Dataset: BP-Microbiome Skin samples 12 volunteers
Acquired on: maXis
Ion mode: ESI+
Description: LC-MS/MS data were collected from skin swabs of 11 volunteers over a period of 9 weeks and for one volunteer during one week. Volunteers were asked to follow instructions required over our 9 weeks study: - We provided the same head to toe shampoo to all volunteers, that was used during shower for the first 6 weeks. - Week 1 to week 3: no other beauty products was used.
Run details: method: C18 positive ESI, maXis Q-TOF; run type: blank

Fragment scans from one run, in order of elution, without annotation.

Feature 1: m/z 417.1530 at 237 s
399.215|65
383.245|65
381.199|64
336.103|55
264.129|60
213.108|91
197.206|55
187.078|61
167.069|57
149.136|63
102.070|61
99.046|100
80.052|65
75.981|55

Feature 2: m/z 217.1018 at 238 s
217.104|68
204.074|48
202.068|38
201.123|55
201.077|31
200.073|100
199.101|39
197.128|50
156.024|32
155.016|65
109.065|48
92.052|31
91.052|43
87.017|52

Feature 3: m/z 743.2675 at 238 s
552.338|52
387.157|58
385.131|100
384.178|51
355.118|84
323.092|66
265.081|50
208.063|50
185.125|64
167.066|55
147.049|59
145.064|50
138.057|55
117.075|54

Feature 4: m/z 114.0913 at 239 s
114.091|100
113.987|31

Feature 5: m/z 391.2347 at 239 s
347.185|56
343.174|62
307.155|50
245.139|84
227.137|50
221.119|100
213.111|96
191.154|60
187.099|72
167.107|53
167.069|53
135.113|44
133.030|45
123.118|44

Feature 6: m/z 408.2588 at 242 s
406.228|35
393.191|27
391.240|27
374.249|26
374.221|68
373.278|51
373.220|100
364.102|29
355.225|31
262.849|29
232.119|27
217.143|34
185.044|25
125.100|28

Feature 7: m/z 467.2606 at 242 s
467.257|92
465.247|93
447.275|49
432.223|48
431.240|55
431.211|63
355.876|50
309.145|100
257.169|49
251.163|50
245.148|50
205.123|57
201.097|48
188.937|52

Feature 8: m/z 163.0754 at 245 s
163.077|100
145.105|24
145.067|24
143.998|33
125.986|27
117.072|21
106.036|29
105.051|26
105.035|56
101.110|28

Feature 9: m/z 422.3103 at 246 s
380.080|43
369.266|37
294.075|38
279.149|37
269.173|60
229.143|100
211.140|45
206.121|43
189.115|58
175.147|44
155.109|38
149.129|40
123.082|46
110.954|42

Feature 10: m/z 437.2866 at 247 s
435.259|72
429.141|75
419.286|100
385.233|77
363.230|74
233.117|76
230.149|74
207.066|71
202.167|71
181.079|86
173.141|86
164.147|74
126.100|71
123.049|81

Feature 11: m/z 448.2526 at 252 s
414.224|23
413.214|100
377.217|22
336.201|22
297.127|23
287.195|21
245.138|24
227.129|53
205.160|21
205.095|22
191.120|23
125.095|32
114.066|24
83.046|21

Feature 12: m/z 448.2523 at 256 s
432.739|58
414.213|48
413.219|72
411.280|58
358.201|48
333.168|50
278.158|57
262.114|52
243.138|58
229.124|50
227.122|100
211.168|58
197.122|54
121.066|46

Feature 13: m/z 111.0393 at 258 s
97.009|100
91.028|100
89.031|52
88.023|61

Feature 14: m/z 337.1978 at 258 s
337.198|100
335.218|39
335.193|48
332.219|34
319.185|38
319.111|40
318.185|36
310.197|44
305.276|38
305.189|39
240.098|32
181.085|33
151.092|35
135.079|37

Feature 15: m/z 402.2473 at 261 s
387.237|48
385.167|50
365.245|57
311.090|54
263.788|48
213.111|100
208.083|47
167.108|55
139.103|49
134.082|48
133.104|59
125.093|70
109.104|57
105.069|61

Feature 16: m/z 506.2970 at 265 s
472.285|100
436.216|53
331.237|53
324.095|56
301.159|52
291.152|79
279.157|63
245.140|62
227.130|75
193.127|51
151.117|53
133.101|54
125.100|55
110.943|51

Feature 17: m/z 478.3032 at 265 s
458.231|70
443.267|84
379.228|75
303.234|81
261.108|71
251.138|70
239.125|82
236.043|92
227.125|92
223.134|100
199.154|81
135.083|70
107.052|79
95.086|69

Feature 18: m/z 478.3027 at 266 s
357.152|89
299.218|80
284.172|95
283.023|77
269.135|72
261.099|70
253.155|82
245.138|100
207.129|75
205.106|80
203.064|81
167.066|80
153.098|73
109.104|70

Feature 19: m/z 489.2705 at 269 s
471.257|100
471.185|51
453.282|73
334.113|57
304.166|50
295.160|55
287.073|56
267.085|53
255.155|59
231.124|53
181.122|54
171.106|61
151.078|53
78.913|56

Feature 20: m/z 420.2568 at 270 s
405.220|64
401.257|64
385.213|90
373.263|61
367.250|100
249.148|69
224.070|60
214.117|69
173.083|61
172.145|59
171.117|80
167.069|61
141.126|58
101.022|70

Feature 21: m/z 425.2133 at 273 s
425.209|100
418.741|51
418.432|45
373.194|49
245.135|66
229.167|45
213.094|52
206.158|46
195.132|43
150.065|57
140.068|49
123.043|63
114.104|45
83.050|44

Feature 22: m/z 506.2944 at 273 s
490.279|33
490.046|32
471.293|44
471.265|48
454.276|35
453.245|65
295.201|39
283.155|35
245.137|36
227.167|40
227.127|100
224.091|33
191.102|55
189.117|32

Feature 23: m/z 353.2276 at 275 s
351.215|100
351.178|77
335.211|22
334.302|24
301.171|24
281.227|24
240.138|28
205.194|30
193.118|26
189.054|27
141.091|26
135.125|34
125.062|32
99.082|24

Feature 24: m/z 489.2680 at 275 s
473.237|52
453.655|48
453.244|62
308.201|49
297.179|50
289.194|48
283.152|62
266.140|47
228.131|54
227.124|100
209.117|69
184.072|50
165.094|54
119.053|60

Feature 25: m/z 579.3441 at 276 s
577.333|100
577.291|53
493.277|62
492.103|46
419.042|56
393.178|44
383.105|47
375.197|45
356.188|45
353.178|52
340.058|51
310.116|50
203.109|53
193.058|52

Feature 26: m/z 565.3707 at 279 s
565.369|50
563.359|100
563.279|36
519.180|27
488.167|29
485.256|29
409.119|29
399.204|30
356.131|29
217.155|25
215.186|29
187.151|27
177.055|34
146.091|32

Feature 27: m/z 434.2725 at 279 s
432.020|68
417.272|59
399.236|60
387.652|54
339.095|61
293.193|100
246.922|76
229.149|68
228.133|68
227.134|63
198.123|60
171.099|53
109.100|52
83.048|66

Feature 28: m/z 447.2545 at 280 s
413.249|100
409.208|76
331.150|73
316.237|68
281.073|86
279.134|82
276.126|73
267.162|67
266.146|77
255.139|69
216.146|68
215.127|64
128.112|67
109.102|68

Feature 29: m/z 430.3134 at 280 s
413.280|50
411.232|50
397.228|47
395.279|60
377.265|100
376.256|47
319.228|43
288.082|43
243.166|53
241.149|45
231.121|47
209.154|46
185.147|43
181.117|48

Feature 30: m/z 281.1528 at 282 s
281.150|100
263.245|27
253.082|27
220.121|28
197.061|27
188.118|40
187.118|31
173.094|46
169.102|30
149.059|29
147.083|28
121.066|30
109.102|29
107.050|45

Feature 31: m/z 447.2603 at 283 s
445.229|49
430.242|58
429.247|84
427.241|39
411.241|53
341.148|45
327.208|41
293.138|42
259.151|55
241.145|100
183.148|49
139.107|41
123.069|44
97.099|46

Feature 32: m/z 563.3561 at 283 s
563.359|100
561.343|48
447.233|41
421.222|38
309.126|42
263.120|36
209.085|36
206.106|51
187.140|35
149.098|40
139.072|39
125.100|42
99.091|46
85.066|49

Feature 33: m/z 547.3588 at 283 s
545.244|86
530.809|90
529.138|87
527.064|85
511.314|89
482.270|89
451.278|93
404.169|100
245.154|96
227.164|83
209.153|86
175.111|86
171.065|86
125.060|97

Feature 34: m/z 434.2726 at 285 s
399.236|100
397.232|45
392.229|44
341.100|50
297.216|41
264.162|45
248.207|44
229.146|46
227.123|87
211.134|39
209.166|45
195.146|61
151.117|41
127.111|41

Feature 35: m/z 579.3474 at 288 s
579.339|100
577.342|65
543.316|82
459.197|65
435.247|66
403.222|67
371.242|59
339.263|68
251.129|64
246.151|60
185.152|73
113.057|71
109.104|72
107.083|67

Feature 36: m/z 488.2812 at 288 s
471.343|55
453.332|56
453.241|100
435.278|54
323.093|53
293.193|54
283.158|75
245.140|69
227.125|61
177.089|60
171.083|53
135.081|54
107.089|57
91.055|56

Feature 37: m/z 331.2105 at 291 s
313.247|76
313.198|95
295.222|47
295.192|72
288.130|52
241.195|45
190.115|70
189.113|78
177.166|45
149.060|100
140.113|51
125.095|49
108.091|64
95.088|58

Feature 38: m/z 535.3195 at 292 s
533.314|84
466.201|75
391.170|80
383.121|99
365.199|76
329.214|91
293.111|96
281.097|77
251.163|96
243.116|77
189.103|84
167.074|100
147.121|92
127.071|83

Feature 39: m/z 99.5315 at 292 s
98.026|50
97.028|89
96.007|54
88.862|21
88.023|100
79.020|44

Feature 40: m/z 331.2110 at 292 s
329.182|35
313.194|76
303.144|33
296.230|63
295.228|54
279.194|38
190.115|55
189.111|100
171.100|88
162.139|32
149.060|92
125.095|73
105.037|34
97.099|38

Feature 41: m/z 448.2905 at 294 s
414.256|47
413.291|52
413.252|61
341.261|40
293.169|39
292.105|38
279.201|37
245.144|37
243.157|58
237.146|38
227.127|100
174.139|32
133.068|39
127.080|32

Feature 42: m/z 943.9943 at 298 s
943.993|100
843.708|31
789.203|31
632.326|28
611.205|29
598.372|28
565.318|27
460.131|33
393.119|27
214.172|31
205.086|29
139.115|29
132.984|28
107.087|27

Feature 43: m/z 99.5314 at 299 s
97.033|81
97.012|100
91.025|52
88.021|61
87.004|64

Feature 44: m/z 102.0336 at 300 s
99.551|24
99.533|100
97.589|20
97.027|46
90.527|38
89.329|15
88.024|54
79.021|55

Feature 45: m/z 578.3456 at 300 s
521.198|66
463.256|100
392.229|69
369.165|61
313.117|61
307.197|56
249.148|52
241.152|66
184.072|55
148.085|54
129.091|56
127.077|55
109.067|81
90.979|60

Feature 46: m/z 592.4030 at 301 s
539.352|35
521.338|55
439.269|52
405.184|36
401.209|51
400.237|39
385.248|39
295.164|30
266.130|31
245.143|43
234.153|30
227.129|100
222.203|33
76.072|34

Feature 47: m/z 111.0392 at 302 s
109.035|78
100.032|90
99.006|15
97.028|90
96.011|100
88.021|95
79.017|81

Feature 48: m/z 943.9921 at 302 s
943.984|100
746.304|23
709.117|23
657.209|21
567.195|24
517.316|20
475.289|21
457.274|24
435.025|20
387.264|21
357.119|21
239.802|24
220.166|24
113.845|24

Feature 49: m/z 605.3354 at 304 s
605.333|69
563.316|41
550.369|38
415.246|41
323.169|38
277.844|58
259.175|39
258.136|37
247.091|45
245.144|39
231.121|45
228.139|40
227.130|100
113.096|48

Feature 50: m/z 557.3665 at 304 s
555.294|72
442.270|58
301.078|68
299.203|63
251.170|62
230.152|65
227.170|100
227.130|67
193.121|61
191.151|73
159.117|72
139.082|64
109.102|75
107.085|57

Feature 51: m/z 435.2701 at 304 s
435.269|69
405.049|49
399.240|100
389.882|39
349.054|40
285.141|51
283.201|52
266.909|42
247.172|43
221.099|41
189.109|39
176.149|41
147.116|41
124.079|47

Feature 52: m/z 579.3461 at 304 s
579.354|43
577.383|50
577.339|100
525.328|54
408.232|41
401.249|41
353.195|41
293.173|39
267.072|38
243.125|39
163.110|39
149.137|36
140.068|40
95.088|39

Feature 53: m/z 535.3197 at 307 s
533.386|58
533.305|52
520.364|46
498.319|47
497.313|100
481.341|44
451.224|48
417.250|55
301.205|47
295.099|54
293.132|52
273.218|44
237.082|52
157.106|44

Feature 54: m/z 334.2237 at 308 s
329.997|53
299.183|55
295.112|55
190.119|54
179.169|48
173.112|48
171.098|100
151.100|82
150.060|97
149.078|53
149.055|92
131.000|47
125.091|49
81.071|53

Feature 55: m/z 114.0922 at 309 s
114.091|100
112.169|29

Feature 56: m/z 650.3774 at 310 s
648.837|72
599.354|91
595.404|100
469.279|70
453.155|77
427.356|78
399.208|73
392.173|77
381.240|76
373.075|71
289.075|72
255.139|88
228.134|84
153.083|84

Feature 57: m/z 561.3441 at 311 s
544.318|100
542.825|56
529.440|62
506.361|58
486.247|65
388.223|74
387.231|58
233.075|59
223.161|64
213.126|62
189.117|77
181.104|55
177.124|55
171.101|59

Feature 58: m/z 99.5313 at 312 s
97.028|98
89.023|58
88.022|100
87.004|41

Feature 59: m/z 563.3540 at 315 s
563.354|100
561.341|50
561.305|39
543.316|46
541.705|48
391.292|38
371.249|38
356.213|37
257.073|39
256.172|42
245.137|50
227.131|38
212.100|41
133.044|42

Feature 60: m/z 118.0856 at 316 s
118.086|100
95.657|16

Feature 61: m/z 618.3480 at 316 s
618.343|82
615.483|86
615.345|75
603.349|71
583.304|82
545.260|72
461.278|76
427.282|72
413.221|72
320.202|83
249.076|69
243.169|97
227.129|100
83.052|78

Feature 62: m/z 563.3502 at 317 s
563.356|100
561.332|38
543.321|20
478.223|20
461.291|18
414.258|18
373.192|19
333.212|21
321.170|18
293.193|19
245.137|17
179.092|17
125.062|17
121.105|23

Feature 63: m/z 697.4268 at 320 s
697.426|100
604.378|46
582.341|42
509.319|53
455.312|45
453.195|40
423.297|42
413.239|45
391.265|45
337.194|40
279.197|40
155.141|44
135.079|44
111.077|40

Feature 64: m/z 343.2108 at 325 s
343.214|93
261.053|66
227.122|100
219.220|63
218.167|64
218.097|67
210.167|69
167.112|56
165.091|53
141.020|72
123.084|56
113.095|49
99.081|49
95.088|48

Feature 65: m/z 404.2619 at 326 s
387.235|69
369.228|74
367.256|47
363.139|41
288.872|43
249.220|42
205.131|43
199.137|56
189.185|45
189.114|100
163.079|49
151.109|48
125.093|51
96.085|41

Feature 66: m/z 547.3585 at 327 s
547.366|100
509.474|48
483.331|40
471.288|41
440.774|41
378.744|39
359.206|43
291.191|42
262.121|54
225.173|48
217.141|43
159.113|46
129.089|41
111.048|38

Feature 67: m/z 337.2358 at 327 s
337.239|100
335.291|35
335.218|32
279.121|32
261.050|39
259.168|61
217.067|37
170.153|31
165.127|37
163.150|32
152.933|34
151.092|32
133.099|30
80.947|34

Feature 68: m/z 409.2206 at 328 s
409.225|100
392.260|33
391.202|24
369.042|27
358.276|36
350.225|31
335.185|29
324.957|27
320.971|29
263.232|29
255.212|35
189.128|26
187.110|23
127.111|28

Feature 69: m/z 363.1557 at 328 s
363.158|89
347.322|48
344.242|49
312.245|45
312.178|53
311.258|50
304.148|53
219.205|69
217.202|63
169.118|64
163.078|100
111.081|76
109.100|59
83.088|86

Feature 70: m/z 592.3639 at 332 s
590.361|66
577.478|54
559.345|48
558.341|70
557.326|100
350.192|48
245.134|83
227.130|66
211.137|52
199.867|46
189.113|72
171.103|93
135.079|54
121.079|47

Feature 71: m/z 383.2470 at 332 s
381.248|26
381.197|23
377.280|25
367.212|23
365.203|30
343.145|22
259.079|28
232.204|39
193.123|100
193.030|28
179.143|28
173.115|30
166.096|25
101.062|29

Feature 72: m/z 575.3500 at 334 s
557.322|47
429.339|40
415.177|35
400.222|32
338.102|42
337.104|100
331.190|42
294.270|50
261.113|42
227.130|58
226.894|43
149.061|41
143.105|34
130.114|41

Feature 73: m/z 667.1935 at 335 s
665.425|10
452.208|12
355.077|19
354.081|23
353.130|15
353.079|100
325.141|12
323.122|10
273.175|11
266.147|10
243.083|10
197.084|10
171.068|14
128.063|11

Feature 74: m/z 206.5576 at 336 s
204.049|61
197.014|32
195.054|24
179.998|15
179.156|8
179.005|36
160.989|19
116.060|17
106.037|19
105.035|100
99.048|15

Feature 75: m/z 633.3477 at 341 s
614.380|24
600.338|24
598.265|24
595.336|24
443.186|27
338.107|24
337.157|24
337.108|100
311.252|25
267.130|27
169.097|24
153.093|26
139.117|25
119.088|28

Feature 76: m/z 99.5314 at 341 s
99.535|52
97.028|100
80.020|54

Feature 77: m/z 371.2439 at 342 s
371.241|100
369.270|98
369.230|52
335.211|41
317.217|67
309.203|45
305.259|58
303.151|38
228.142|60
127.111|98
125.095|56
111.077|66
107.089|54
97.103|68

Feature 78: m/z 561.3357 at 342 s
561.337|100
559.331|58
536.784|35
527.283|39
500.882|40
477.224|35
467.313|37
459.082|37
425.217|37
398.215|46
375.189|37
353.263|39
317.182|35
135.118|39

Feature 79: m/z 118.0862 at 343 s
118.440|3
118.087|100
117.701|12

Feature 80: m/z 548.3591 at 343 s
546.357|100
545.334|79
510.736|100
503.336|80
433.238|79
363.211|77
345.272|87
343.247|75
313.130|80
263.162|79
233.135|77
229.763|96
225.158|71
109.102|96

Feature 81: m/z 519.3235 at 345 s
517.404|26
510.713|26
507.981|29
492.813|25
306.211|25
293.213|32
266.244|28
263.294|23
197.053|33
191.126|25
184.076|100
183.896|28
165.132|24
149.061|53

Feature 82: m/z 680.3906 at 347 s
677.389|69
633.225|53
570.077|59
481.301|50
414.270|50
395.238|52
350.180|51
337.288|63
263.233|83
245.224|100
219.137|60
179.111|61
149.132|63
138.117|51

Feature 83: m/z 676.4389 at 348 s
674.480|72
674.440|63
491.199|66
485.366|65
419.270|74
377.222|67
365.253|100
345.243|70
335.178|69
272.157|69
251.122|74
215.142|62
141.091|69
137.131|63

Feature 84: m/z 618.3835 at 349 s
616.312|79
583.349|97
519.298|89
501.283|76
493.224|81
386.170|78
271.148|75
269.051|88
266.205|86
233.147|92
227.095|96
195.168|75
176.986|76
109.104|100

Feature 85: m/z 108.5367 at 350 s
106.514|7
100.310|22
98.513|100
96.516|40
96.006|41
87.006|41

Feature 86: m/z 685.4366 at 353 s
511.345|83
449.211|92
403.198|73
326.314|100
293.176|83
289.095|70
267.163|70
243.095|75
227.132|71
207.149|86
192.111|76
165.124|73
163.044|77
121.101|82

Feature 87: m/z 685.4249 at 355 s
685.427|100
621.336|40
526.791|38
525.181|36
377.214|36
375.190|34
317.908|47
307.183|35
289.170|36
273.135|40
251.189|38
251.144|48
169.128|36
161.138|38

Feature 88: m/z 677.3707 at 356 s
675.355|71
675.223|87
657.436|100
643.400|67
537.120|78
489.333|75
470.344|66
354.161|69
347.196|71
283.170|69
277.224|73
167.048|68
137.133|66
127.115|67

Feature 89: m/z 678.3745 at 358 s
661.271|67
657.438|88
630.890|70
603.409|72
529.138|68
524.935|64
439.313|86
365.127|66
338.988|64
245.194|64
241.146|64
229.166|65
211.131|64
140.068|100

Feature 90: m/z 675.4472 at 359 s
673.383|73
672.427|100
662.121|74
619.404|68
502.329|69
497.843|71
365.142|73
247.153|69
246.054|68
239.233|68
232.107|76
229.145|69
191.105|72
189.131|82

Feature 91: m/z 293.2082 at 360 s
293.212|100
291.193|36
277.208|38
275.895|45
275.199|67
234.153|36
226.957|42
225.985|34
223.136|38
214.865|34
211.018|36
178.138|46
171.114|41
136.120|74
